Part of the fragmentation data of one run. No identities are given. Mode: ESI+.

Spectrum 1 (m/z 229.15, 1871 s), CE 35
69.80[97]
85.96[68]
115.87[999]
183.03[34]

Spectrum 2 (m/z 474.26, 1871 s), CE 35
228.01[112]
229.06[83]
247.11[114]
248.07[71]
299.15[151]
300.07[229]
318.15[59]
319.13[35]
327.10[848]
328.16[999]
456.21[57]
457.19[169]

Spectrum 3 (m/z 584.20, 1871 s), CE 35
325.08[999]
326.10[153]
436.16[69]
437.18[62]
454.15[846]
455.09[245]
566.22[106]
567.26[44]

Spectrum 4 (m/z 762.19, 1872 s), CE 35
471.06[337]
525.10[45]
600.09[999]
633.05[81]
726.23[37]

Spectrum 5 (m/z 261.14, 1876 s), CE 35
243.06[999]

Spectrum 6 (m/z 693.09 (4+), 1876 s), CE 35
609.63[83]
641.80[379]
646.29[270]
664.03[44]
666.53[57]
670.99[364]
818.41[36]
841.14[39]
847.39[138]
855.51[115]
861.38[999]
1176.33[72]

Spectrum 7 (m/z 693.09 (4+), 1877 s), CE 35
609.70[40]
641.84[330]
646.31[289]
664.08[42]
666.63[56]
671.09[418]
752.37[56]
818.52[48]
847.32[121]
855.53[122]
860.87[63]
861.50[999]
894.42[40]

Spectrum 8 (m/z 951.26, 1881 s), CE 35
344.31[204]
465.02[250]
478.03[347]
495.20[195]
512.53[328]
570.15[237]
572.27[226]
584.23[330]
608.32[351]
652.22[153]
673.57[999]
686.77[191]
710.39[317]
782.18[695]
786.13[155]
788.84[846]
800.59[514]
817.23[413]
819.21[715]
825.16[484]
834.65[275]
835.45[368]
836.15[179]
871.67[277]
897.23[296]
907.42[312]
924.06[521]
933.49[584]

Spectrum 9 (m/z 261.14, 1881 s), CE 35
243.06[999]

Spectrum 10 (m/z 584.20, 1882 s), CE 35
325.12[999]
326.10[118]
436.13[71]
437.14[52]
454.16[896]
455.12[192]
566.20[111]
567.23[31]

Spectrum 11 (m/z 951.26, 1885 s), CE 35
345.18[219]
412.93[141]
498.11[282]
538.47[269]
577.81[164]
585.39[273]
602.18[266]
609.35[195]
627.33[277]
644.11[210]
652.28[128]
657.45[120]
670.49[136]
671.33[112]
704.25[236]
718.64[329]
771.29[336]
785.39[214]
799.53[123]
809.32[197]
817.35[392]
833.40[407]
839.31[416]
857.34[120]
860.41[203]
896.23[535]
932.84[999]
934.20[136]

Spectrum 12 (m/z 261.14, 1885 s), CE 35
243.09[999]

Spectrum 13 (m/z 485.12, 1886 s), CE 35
178.94[65]
280.99[97]
308.13[74]
339.09[33]
356.06[999]
410.11[292]
467.07[246]

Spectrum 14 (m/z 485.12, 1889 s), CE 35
179.03[52]
281.05[77]
308.14[79]
322.17[41]
355.99[999]
410.16[268]
467.19[210]

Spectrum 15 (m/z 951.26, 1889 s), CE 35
399.12[515]
456.00[279]
462.35[355]
474.17[438]
493.29[396]
525.43[298]
555.12[244]
558.40[235]
587.40[303]
595.69[596]
603.29[244]
613.41[672]
640.93[286]
670.47[322]
689.08[619]
700.48[263]
706.95[248]
720.62[341]
746.36[770]
802.31[667]
816.92[347]
835.59[999]
850.58[515]
881.66[464]
887.39[257]
915.38[247]
932.38[581]
933.24[912]

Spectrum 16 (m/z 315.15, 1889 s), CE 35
157.93[999]
255.08[37]
291.87[102]
297.17[50]
305.96[97]

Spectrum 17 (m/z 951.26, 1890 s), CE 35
342.79[302]
387.44[237]
523.07[605]
582.94[178]
591.80[184]
627.54[189]
661.68[314]
671.34[545]
689.20[195]
709.96[161]
723.10[223]
738.64[472]
773.19[184]
787.33[329]
793.33[330]
800.39[755]
809.71[165]
814.19[263]
818.44[326]
825.60[548]
892.03[161]
903.58[715]
914.57[799]
915.31[158]
929.92[799]
934.17[999]
935.17[328]
937.33[404]

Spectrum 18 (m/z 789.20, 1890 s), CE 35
303.08[685]
311.29[147]
318.90[86]
331.16[146]
340.37[116]
379.38[92]
411.06[117]
458.40[144]
465.16[999]
483.24[89]
555.16[134]
591.17[101]
626.87[831]
651.78[100]
657.40[118]
660.41[103]
678.81[115]
687.54[153]
689.34[168]
700.93[185]
702.15[146]
711.40[106]
743.54[122]
756.40[123]
759.26[160]
760.19[252]
770.38[451]
771.27[143]

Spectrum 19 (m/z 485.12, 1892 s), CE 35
179.00[45]
281.05[68]
308.06[78]
322.16[33]
339.03[34]
356.03[999]
410.16[267]
467.11[211]

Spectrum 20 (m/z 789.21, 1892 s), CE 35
303.10[577]
331.30[77]
430.26[89]
447.35[140]
465.05[999]
520.39[77]
604.01[72]
609.14[66]
624.45[73]
626.98[894]
636.99[75]
640.15[89]
651.26[128]
657.19[82]
669.31[105]
699.13[69]
700.68[117]
724.29[100]
726.02[156]
735.47[143]
737.36[206]
741.74[89]
745.14[78]
767.97[102]
771.53[170]
773.43[159]
776.47[68]
779.52[175]

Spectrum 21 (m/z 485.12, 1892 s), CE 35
178.98[70]
280.97[66]
308.06[62]
356.04[999]
357.02[408]
410.17[194]
411.21[119]
467.10[154]
468.17[129]

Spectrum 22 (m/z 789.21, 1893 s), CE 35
303.18[608]
303.96[309]
369.13[206]
456.43[325]
466.08[991]
474.20[785]
487.32[175]
507.48[175]
547.57[275]
553.67[297]
556.61[250]
607.57[299]
627.09[629]
628.21[999]
655.08[881]
657.40[182]
670.14[190]
699.09[273]
728.32[189]
731.61[257]
735.46[332]
742.13[387]
754.28[210]
759.73[215]
761.82[522]
771.48[266]
772.27[264]
778.41[241]

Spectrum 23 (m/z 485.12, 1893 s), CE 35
138.02[41]
179.09[73]
179.95[36]
245.16[40]
274.09[31]
280.96[37]
281.99[39]
283.05[75]
308.11[74]
309.06[46]
310.07[50]
323.10[40]
325.20[40]
356.01[389]
357.10[999]
358.04[999]
410.18[55]
411.17[234]
412.18[261]
468.11[232]
469.11[238]
477.61[36]

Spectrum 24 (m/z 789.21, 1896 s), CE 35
302.96[649]
394.89[75]
447.41[80]
464.56[310]
465.21[719]
478.20[64]
489.34[73]
575.50[77]
627.04[999]
651.23[117]
657.22[121]
660.49[92]
676.84[77]
697.00[95]
707.47[138]
708.41[81]
710.73[80]
737.81[175]
741.82[262]
745.55[70]
747.26[69]
750.24[71]
753.20[98]
755.12[541]
759.48[241]
760.34[212]
770.79[312]
780.01[181]

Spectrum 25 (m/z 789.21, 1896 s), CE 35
284.15[208]
303.12[231]
304.03[369]
315.39[228]
358.16[185]
359.39[239]
382.85[231]
464.55[303]
465.70[916]
466.38[226]
474.20[314]
587.40[317]
601.34[293]
627.14[203]
627.92[767]
632.40[241]
656.50[475]
657.40[442]
661.59[313]
670.35[563]
688.47[231]
698.05[193]
704.50[309]
716.67[296]
725.39[999]
761.74[273]
771.03[280]
772.45[254]

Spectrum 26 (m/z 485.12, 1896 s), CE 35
178.94[58]
281.00[78]
308.15[67]
339.08[33]
356.04[999]
357.04[409]
410.14[201]
411.14[121]
467.17[172]
468.14[115]

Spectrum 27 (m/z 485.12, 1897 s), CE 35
137.90[50]
179.07[83]
245.13[34]
282.16[37]
283.07[81]
308.05[44]
310.13[36]
323.18[31]
324.19[33]
341.10[45]
356.03[313]
357.06[675]
358.04[999]
410.09[36]
411.12[190]
412.12[238]
468.10[196]
469.13[213]

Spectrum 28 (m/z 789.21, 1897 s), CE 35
303.17[237]
304.26[337]
379.18[247]
399.15[248]
466.21[332]
467.36[299]
475.49[419]
483.58[292]
523.86[270]
555.45[336]
574.87[270]
605.45[253]
628.28[514]
629.08[656]
661.60[484]
674.37[373]
690.33[549]
715.41[275]
727.39[346]
754.16[249]
754.97[436]
760.46[492]
772.33[526]
773.20[999]
773.99[401]
774.98[270]
780.00[326]
781.79[501]

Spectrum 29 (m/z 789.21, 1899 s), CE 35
304.16[813]
431.39[196]
465.30[583]
466.23[999]
578.21[212]
584.03[308]
610.59[272]
624.36[295]
626.81[309]
628.04[560]
638.98[436]
658.63[312]
670.77[510]
684.35[179]
701.14[166]
709.12[408]
710.89[209]
727.80[257]
735.89[243]
740.83[350]
742.39[201]
746.29[198]
752.99[317]
760.31[209]
766.11[261]
767.56[479]
771.50[502]
772.66[286]

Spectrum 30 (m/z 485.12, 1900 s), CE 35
179.02[63]
245.24[38]
280.94[88]
281.96[76]
308.04[56]
309.08[59]
322.22[37]
323.16[33]
338.99[46]
356.05[839]
357.01[999]
410.08[133]
411.09[352]
467.15[116]
468.11[299]

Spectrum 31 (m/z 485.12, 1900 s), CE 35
137.96[35]
178.98[58]
245.14[54]
281.16[40]
283.10[60]
308.12[47]
310.09[41]
325.17[35]
340.27[34]
341.14[45]
356.02[178]
357.09[467]
358.12[999]
411.20[102]
412.14[310]
468.06[134]
469.17[248]
477.40[37]

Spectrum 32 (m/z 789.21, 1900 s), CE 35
409.04[465]
487.33[319]
553.25[363]
566.19[339]
593.73[301]
619.43[235]
629.13[588]
633.59[353]
635.40[475]
639.09[443]
645.22[366]
653.52[250]
658.55[999]
686.48[319]
701.26[240]
709.80[294]
716.14[334]
720.15[598]
725.11[618]
738.21[581]
742.87[937]
750.85[400]
753.58[627]
757.80[478]
765.60[446]
772.38[588]
773.36[436]
776.85[678]

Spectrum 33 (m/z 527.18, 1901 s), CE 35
268.02[954]
379.22[187]
380.13[54]
397.13[999]
509.18[124]

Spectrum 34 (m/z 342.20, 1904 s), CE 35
141.92[33]
211.01[60]
245.08[999]

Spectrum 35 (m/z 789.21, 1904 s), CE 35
340.04[198]
442.77[239]
464.87[583]
539.00[291]
563.37[440]
570.32[220]
573.44[213]
577.65[351]
587.83[222]
627.07[286]
629.14[999]
638.61[373]
643.28[257]
648.23[392]
698.45[291]
717.54[237]
725.45[203]
726.44[430]
727.23[354]
739.24[540]
746.20[579]
752.74[458]
761.50[271]
765.75[353]
772.27[215]
773.50[912]
778.87[461]
780.04[246]

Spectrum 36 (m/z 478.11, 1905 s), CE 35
161.91[176]
179.02[551]
308.07[348]
316.15[46]
330.24[84]
331.12[78]
349.07[999]
395.21[35]
403.03[218]
452.24[42]
459.36[31]
460.25[118]
461.21[38]
469.47[38]

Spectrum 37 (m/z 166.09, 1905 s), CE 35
119.94[999]
148.92[45]

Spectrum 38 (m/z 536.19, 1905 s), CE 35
194.90[483]
245.02[172]
302.29[126]
339.06[541]
374.22[185]
403.29[118]
407.05[189]
407.95[138]
417.63[112]
428.06[226]
431.28[120]
441.79[198]
468.72[178]
470.75[174]
472.20[999]
474.39[226]
481.27[223]
486.84[170]
497.18[115]
499.19[530]
500.33[137]
517.52[195]
518.26[404]
519.32[238]
522.51[224]
523.87[165]
527.39[984]
528.55[116]

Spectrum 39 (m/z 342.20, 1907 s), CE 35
141.95[32]
211.05[65]
245.11[999]

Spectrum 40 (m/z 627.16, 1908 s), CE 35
303.12[704]
465.05[999]

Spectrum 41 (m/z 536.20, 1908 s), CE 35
174.97[187]
176.98[309]
194.92[409]
207.22[142]
249.49[159]
310.14[149]
342.30[256]
347.19[154]
355.17[161]
356.34[186]
374.33[178]
387.17[151]
407.86[519]
430.25[147]
431.39[171]
435.33[156]
462.89[157]
471.86[610]
478.79[147]
500.69[207]
502.04[235]
503.00[186]
511.20[484]
518.30[999]
519.61[394]
521.47[161]
525.35[143]
527.17[555]

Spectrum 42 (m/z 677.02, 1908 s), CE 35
384.89[131]
433.31[267]
445.35[170]
454.07[130]
488.55[164]
502.33[132]
513.33[137]
514.22[131]
525.54[158]
530.41[134]
544.18[314]
559.29[119]
572.49[152]
586.62[130]
588.15[148]
592.12[183]
595.81[213]
615.58[156]
618.65[295]
623.40[120]
634.95[321]
640.40[639]
643.51[499]
650.82[120]
654.06[430]
658.21[652]
659.26[999]
669.41[127]

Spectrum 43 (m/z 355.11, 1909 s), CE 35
193.02[33]
221.05[45]
337.09[999]

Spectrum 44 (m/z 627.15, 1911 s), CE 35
303.04[771]
465.05[999]

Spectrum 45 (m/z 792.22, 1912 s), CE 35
400.83[96]
426.17[90]
466.28[119]
468.04[319]
596.12[108]
597.42[91]
602.46[116]
604.69[90]
620.40[134]
627.77[101]
629.21[435]
630.20[999]
632.95[186]
660.14[197]
668.98[110]
674.79[99]
709.86[258]
742.38[296]
743.86[177]
749.17[110]
753.80[119]
756.57[128]
759.30[393]
771.64[240]
773.28[195]
774.37[516]
775.05[201]
775.99[184]

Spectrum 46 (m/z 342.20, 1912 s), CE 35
141.99[37]
211.07[67]
229.12[31]
245.10[999]
324.09[31]

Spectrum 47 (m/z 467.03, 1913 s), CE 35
194.95[999]
255.83[49]
274.83[615]
292.81[108]
303.07[225]
304.15[291]
305.13[277]
363.15[55]
417.36[33]
425.97[37]
448.88[244]
449.87[41]

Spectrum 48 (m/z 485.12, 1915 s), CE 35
178.97[49]
281.03[105]
308.01[75]
339.04[40]
355.99[999]
410.16[255]
467.13[206]

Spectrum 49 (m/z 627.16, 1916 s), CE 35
303.08[789]
465.05[999]

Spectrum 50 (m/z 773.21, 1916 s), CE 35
287.15[102]
449.14[189]
611.10[999]
685.32[34]
755.18[71]

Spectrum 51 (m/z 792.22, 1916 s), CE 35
302.97[107]
441.40[54]
442.67[61]
466.17[79]
467.11[49]
468.11[126]
560.51[69]
588.16[126]
598.10[69]
612.01[59]
627.09[113]
628.19[213]
629.67[999]
630.35[370]
633.44[147]
648.39[51]
653.11[87]
675.30[99]
702.43[180]
705.46[233]
716.25[137]
717.39[89]
727.53[166]
738.53[48]
747.26[107]
753.42[228]
773.87[285]
775.11[121]

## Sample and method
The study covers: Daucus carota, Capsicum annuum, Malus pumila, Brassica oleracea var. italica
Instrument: LTQ-FT (Thermo Fisher Scientific)
Run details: tissue: stalk and floret; isolate: KDRI2022_SE62_KP002; organism: Brassica oleracea var. italica
Data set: LC-MS analysis of 15 vegetables and fruits
Accession: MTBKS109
